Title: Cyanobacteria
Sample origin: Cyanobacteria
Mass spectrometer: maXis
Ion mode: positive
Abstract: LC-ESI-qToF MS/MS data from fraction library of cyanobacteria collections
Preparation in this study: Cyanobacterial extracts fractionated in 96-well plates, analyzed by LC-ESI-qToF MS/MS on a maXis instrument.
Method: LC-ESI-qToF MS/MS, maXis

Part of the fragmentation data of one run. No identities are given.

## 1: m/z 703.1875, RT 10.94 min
moz = { 158.966, 159.965, 201.136, 223.993, 226.950, 294.934, 356.193, 362.928, 379.914, 384.786, 394.135, 430.913, 431.005, 438.535, 467.546, 498.904, 499.504, 558.866, 566.888, 567.891, 629.592, 701.382 };
relInt = { 272, 77, 82, 77, 499, 210, 72, 144, 77, 72, 72, 999, 84, 98, 72, 221, 74, 84, 210, 92, 85, 93 };

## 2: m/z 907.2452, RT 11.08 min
moz = { 158.962, 226.949, 279.877, 294.930, 295.030, 362.926, 367.053, 430.912, 431.870, 431.922, 498.903, 566.888, 634.878, 635.297, 702.859, 770.860, 771.849, 838.843, 903.603, 904.569, 904.748, 905.524 };
relInt = { 187, 999, 87, 73, 85, 169, 78, 110, 81, 128, 109, 107, 155, 99, 185, 139, 99, 76, 96, 137, 79, 85 };

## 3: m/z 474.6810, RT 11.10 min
moz = { 135.076, 158.959, 183.117, 200.864, 200.952, 226.951, 270.965, 272.966, 319.812, 339.048, 344.828, 362.924, 404.937, 407.011, 415.792, 433.363, 434.060, 435.699, 471.318, 472.257, 472.421, 473.092 };
relInt = { 451, 524, 500, 609, 999, 561, 512, 451, 439, 536, 573, 828, 670, 670, 524, 585, 463, 439, 792, 597, 512, 426 };

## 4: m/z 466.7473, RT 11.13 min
moz = { 158.963, 252.876, 265.324, 265.959, 270.314, 270.915, 270.980, 283.034, 329.310, 333.003, 400.214, 418.282, 421.323, 424.441, 428.311, 450.533, 457.801, 463.277, 463.788, 464.222, 464.513, 465.101 };
relInt = { 721, 541, 721, 915, 680, 597, 652, 555, 569, 999, 638, 583, 583, 624, 624, 555, 583, 694, 597, 583, 749, 583 };

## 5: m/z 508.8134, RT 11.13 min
moz = { 226.950, 228.229, 255.121, 256.264, 257.309, 284.336, 299.151, 302.983, 324.160, 359.441, 371.156, 410.795, 436.167, 439.157, 441.297, 443.308, 453.781, 464.548, 506.557, 507.199, 507.312, 508.807 };
relInt = { 708, 454, 445, 409, 418, 554, 400, 418, 436, 409, 999, 554, 409, 854, 790, 390, 427, 481, 936, 409, 463, 563 };

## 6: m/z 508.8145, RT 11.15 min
moz = { 115.075, 135.052, 158.957, 239.954, 256.269, 256.295, 270.309, 306.895, 371.041, 373.252, 375.913, 404.851, 434.252, 439.152, 441.145, 441.305, 442.869, 445.758, 471.791, 506.529, 506.568, 508.810 };
relInt = { 479, 395, 436, 378, 428, 436, 764, 898, 420, 428, 386, 403, 403, 974, 403, 386, 420, 420, 395, 865, 999, 395 };

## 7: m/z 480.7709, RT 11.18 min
moz = { 108.081, 127.145, 159.959, 197.069, 226.941, 243.282, 256.259, 256.294, 276.934, 279.988, 296.907, 343.129, 352.790, 366.906, 389.843, 441.292, 442.304, 445.284, 447.049, 475.802, 477.484, 479.265 };
relInt = { 894, 876, 842, 912, 701, 806, 772, 719, 824, 789, 824, 737, 824, 859, 719, 789, 772, 912, 772, 772, 789, 999 };

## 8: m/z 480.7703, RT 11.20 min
moz = { 99.116, 141.164, 206.873, 214.151, 226.945, 228.265, 232.126, 240.276, 294.953, 371.165, 385.238, 413.129, 415.004, 416.984, 438.472, 441.295, 442.300, 443.296, 470.834, 478.242, 478.298, 478.368 };
relInt = { 294, 529, 309, 331, 580, 573, 316, 419, 345, 309, 360, 279, 294, 382, 375, 661, 999, 301, 331, 338, 426, 309 };

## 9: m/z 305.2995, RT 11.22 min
moz = { 123.059, 177.127, 184.884, 207.130, 226.951, 265.158, 301.226, 302.128, 303.104, 303.156 };
relInt = { 678, 567, 444, 506, 790, 580, 432, 506, 999, 963 };

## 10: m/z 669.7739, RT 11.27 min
moz = { 158.963, 226.951, 283.292, 297.282, 302.225, 311.286, 362.924, 364.958, 430.913, 498.900, 537.935, 598.399, 633.737, 634.895, 636.891, 640.439, 659.280, 666.308, 666.421, 666.725, 667.494, 667.603 };
relInt = { 354, 563, 156, 135, 144, 262, 999, 116, 474, 296, 178, 116, 130, 183, 123, 156, 130, 118, 128, 142, 236, 123 };

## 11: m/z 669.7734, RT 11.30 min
moz = { 136.110, 136.130, 158.963, 214.154, 226.951, 227.951, 229.062, 232.970, 312.234, 312.294, 362.927, 401.951, 430.914, 498.897, 499.899, 566.885, 634.877, 653.453, 661.238, 666.485, 666.992, 667.416 };
relInt = { 184, 165, 208, 144, 999, 179, 133, 138, 144, 138, 831, 133, 642, 214, 171, 290, 217, 238, 173, 138, 436, 154 };

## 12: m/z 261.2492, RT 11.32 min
moz = { 140.077, 170.019, 190.988, 204.867, 214.906, 218.936, 234.147, 259.285 };
relInt = { 826, 758, 706, 654, 999, 689, 758, 637 };

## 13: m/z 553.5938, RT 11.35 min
moz = { 173.152, 181.096, 254.276, 282.032, 282.315, 360.269, 362.926, 363.661, 385.162, 441.219, 442.215, 486.779, 497.279, 498.282, 499.284, 550.628, 550.713, 551.045, 551.348, 551.510, 551.631, 551.845 };
relInt = { 35, 34, 32, 32, 40, 33, 36, 45, 34, 90, 68, 32, 999, 450, 74, 121, 35, 35, 53, 50, 55, 76 };

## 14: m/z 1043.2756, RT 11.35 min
moz = { 149.014, 226.951, 268.968, 283.260, 294.933, 362.925, 430.916, 432.923, 465.215, 498.902, 499.915, 509.603, 566.881, 580.874, 634.884, 702.863, 766.833, 838.842, 906.838, 959.535, 961.816, 974.813 };
relInt = { 79, 999, 84, 80, 179, 189, 213, 88, 82, 116, 82, 79, 229, 82, 177, 122, 97, 147, 284, 88, 84, 104 };

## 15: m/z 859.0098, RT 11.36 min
moz = { 158.961, 225.169, 226.952, 248.133, 320.866, 329.085, 368.855, 388.849, 430.914, 528.913, 566.964, 581.313, 585.400, 602.379, 603.382, 620.391, 621.424, 635.300, 650.779, 702.866, 725.030, 856.618 };
relInt = { 93, 108, 190, 133, 201, 97, 95, 95, 161, 106, 112, 114, 99, 999, 320, 205, 99, 91, 108, 108, 104, 233 };

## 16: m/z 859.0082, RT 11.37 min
moz = { 158.964, 226.948, 248.121, 249.135, 250.869, 362.198, 388.842, 404.923, 430.913, 465.213, 489.251, 490.296, 554.863, 580.304, 581.312, 583.309, 602.379, 603.382, 604.385, 605.389, 621.392, 856.611 };
relInt = { 69, 98, 55, 41, 46, 100, 63, 41, 82, 46, 50, 51, 42, 75, 108, 95, 999, 324, 77, 84, 75, 76 };

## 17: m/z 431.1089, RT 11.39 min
moz = { 90.973, 118.131, 137.098, 149.196, 158.962, 161.002, 186.882, 194.971, 226.757, 226.950, 227.955, 265.073, 294.933, 313.905, 362.924, 383.220, 397.054, 415.262, 428.340, 428.734, 429.269, 429.317 };
relInt = { 37, 29, 21, 28, 173, 20, 26, 31, 20, 999, 128, 20, 34, 24, 92, 27, 20, 24, 21, 22, 21, 45 };

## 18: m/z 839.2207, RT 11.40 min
moz = { 158.965, 224.161, 225.166, 226.950, 250.179, 305.196, 362.918, 430.917, 488.811, 559.358, 566.885, 567.900, 582.424, 634.874, 635.440, 653.310, 702.862, 703.856, 770.860, 771.535, 837.562, 837.699 };
relInt = { 121, 135, 83, 999, 88, 83, 265, 270, 90, 80, 335, 82, 80, 222, 78, 92, 356, 113, 149, 78, 120, 88 };

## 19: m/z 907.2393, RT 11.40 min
moz = { 226.949, 294.935, 362.920, 430.913, 498.904, 503.241, 537.234, 538.260, 565.234, 566.235, 581.219, 581.277, 625.265, 626.272, 631.254, 634.878, 635.884, 702.868, 770.861, 903.563, 904.566, 905.574 };
relInt = { 999, 217, 432, 345, 155, 153, 240, 250, 280, 153, 192, 162, 210, 310, 199, 268, 153, 257, 312, 342, 518, 333 };

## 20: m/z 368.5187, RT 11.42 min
moz = { 129.982, 132.987, 164.916, 184.887, 188.988, 203.040, 235.136, 239.002, 252.874, 282.314, 283.173, 283.321, 284.326, 298.312, 308.332, 309.335, 326.340, 327.345, 329.117, 329.197, 361.033, 366.155 };
relInt = { 107, 111, 102, 202, 83, 109, 104, 109, 147, 999, 83, 341, 96, 111, 194, 158, 997, 185, 94, 96, 85, 85 };

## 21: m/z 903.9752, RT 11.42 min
moz = { 158.960, 226.949, 362.929, 430.913, 498.899, 503.244, 521.254, 537.251, 538.257, 539.257, 540.265, 565.245, 566.245, 581.272, 606.246, 607.252, 625.263, 626.270, 631.260, 634.871, 702.860, 770.861 };
relInt = { 201, 999, 330, 162, 314, 150, 232, 205, 802, 310, 141, 459, 375, 322, 158, 406, 484, 367, 197, 302, 199, 176 };

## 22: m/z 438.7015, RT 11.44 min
moz = { 209.127, 214.250, 226.952, 242.280, 256.293, 262.888, 270.308, 321.870, 322.870, 345.843, 367.241, 371.159, 371.214, 372.165, 392.977, 395.228, 400.117, 415.688, 422.675, 436.249, 437.139 };
relInt = { 640, 999, 480, 586, 466, 600, 480, 560, 533, 586, 493, 826, 480, 480, 600, 520, 506, 573, 480, 560, 546 };

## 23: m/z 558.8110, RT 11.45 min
moz = { 143.082, 158.961, 226.954, 238.185, 289.913, 303.193, 352.803, 352.899, 362.930, 373.868, 394.434, 411.956, 420.893, 446.798, 475.265, 488.799, 503.352, 524.867, 553.318, 555.853, 556.351, 556.848 };
relInt = { 743, 999, 999, 525, 564, 666, 551, 512, 602, 487, 525, 564, 512, 576, 615, 525, 615, 589, 474, 679, 948, 500 };

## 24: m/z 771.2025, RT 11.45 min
moz = { 99.097, 129.964, 158.961, 200.105, 209.075, 221.115, 226.950, 247.042, 343.239, 362.931, 430.915, 463.797, 494.565, 498.904, 499.921, 522.596, 566.891, 568.898, 634.880, 702.853, 704.974, 769.581 };
relInt = { 91, 84, 120, 95, 77, 84, 999, 77, 91, 216, 171, 86, 142, 291, 114, 173, 267, 89, 95, 138, 95, 114 };

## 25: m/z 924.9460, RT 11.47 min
moz = { 226.950, 525.213, 526.216, 527.213, 528.213, 543.223, 544.226, 545.225, 555.189, 556.186, 557.185, 559.219, 561.221, 587.215, 588.217, 589.215, 590.214, 646.227, 647.229, 648.228, 649.233, 922.007 };
relInt = { 68, 680, 304, 209, 65, 657, 267, 140, 361, 196, 104, 126, 59, 999, 454, 246, 76, 498, 172, 129, 61, 63 };

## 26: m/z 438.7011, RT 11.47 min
moz = { 155.845, 167.043, 184.204, 184.888, 185.883, 214.251, 254.903, 258.032, 270.304, 302.185, 303.200, 306.890, 326.735, 329.160, 357.142, 359.258, 371.160, 372.162, 374.756, 397.018, 401.004, 419.763 };
relInt = { 702, 607, 540, 486, 999, 486, 527, 472, 580, 742, 472, 675, 540, 472, 567, 486, 864, 553, 513, 688, 607, 634 };

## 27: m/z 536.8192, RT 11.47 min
moz = { 119.085, 123.118, 157.100, 158.968, 171.118, 220.121, 226.945, 270.317, 284.296, 285.295, 307.813, 336.926, 361.789, 453.788, 469.301, 469.331, 494.537, 495.033, 495.388, 533.343, 533.825, 534.560 };
relInt = { 423, 459, 720, 432, 450, 414, 414, 621, 999, 558, 486, 864, 495, 531, 450, 594, 522, 414, 432, 693, 423, 675 };

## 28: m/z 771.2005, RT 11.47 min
moz = { 158.962, 184.888, 196.094, 215.076, 226.951, 235.129, 249.223, 296.862, 297.184, 301.218, 357.142, 362.926, 430.913, 432.938, 441.292, 469.935, 498.900, 499.904, 566.893, 567.886, 634.883, 688.700 };
relInt = { 143, 64, 88, 78, 999, 73, 78, 61, 62, 65, 66, 185, 475, 62, 64, 72, 391, 59, 153, 89, 130, 59 };

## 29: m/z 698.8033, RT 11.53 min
moz = { 158.960, 162.992, 198.955, 204.116, 226.950, 227.951, 289.100, 311.292, 355.155, 358.673, 362.926, 376.140, 430.912, 447.903, 559.239, 566.886, 616.532, 617.560, 634.875, 636.919, 649.307, 669.499 };
relInt = { 57, 62, 57, 81, 999, 93, 76, 135, 63, 61, 146, 63, 366, 59, 59, 323, 99, 59, 130, 58, 59, 72 };

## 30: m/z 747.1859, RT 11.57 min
moz = { 227.069, 275.319, 295.089, 307.296, 363.112, 431.184, 447.120, 449.070, 473.149, 494.815, 504.768, 577.557, 646.978, 649.725, 699.372, 709.756, 710.756, 743.719, 743.952, 744.925, 745.163, 745.224 };
relInt = { 875, 495, 338, 355, 495, 396, 363, 347, 562, 413, 347, 388, 330, 405, 380, 999, 825, 372, 330, 727, 372, 850 };
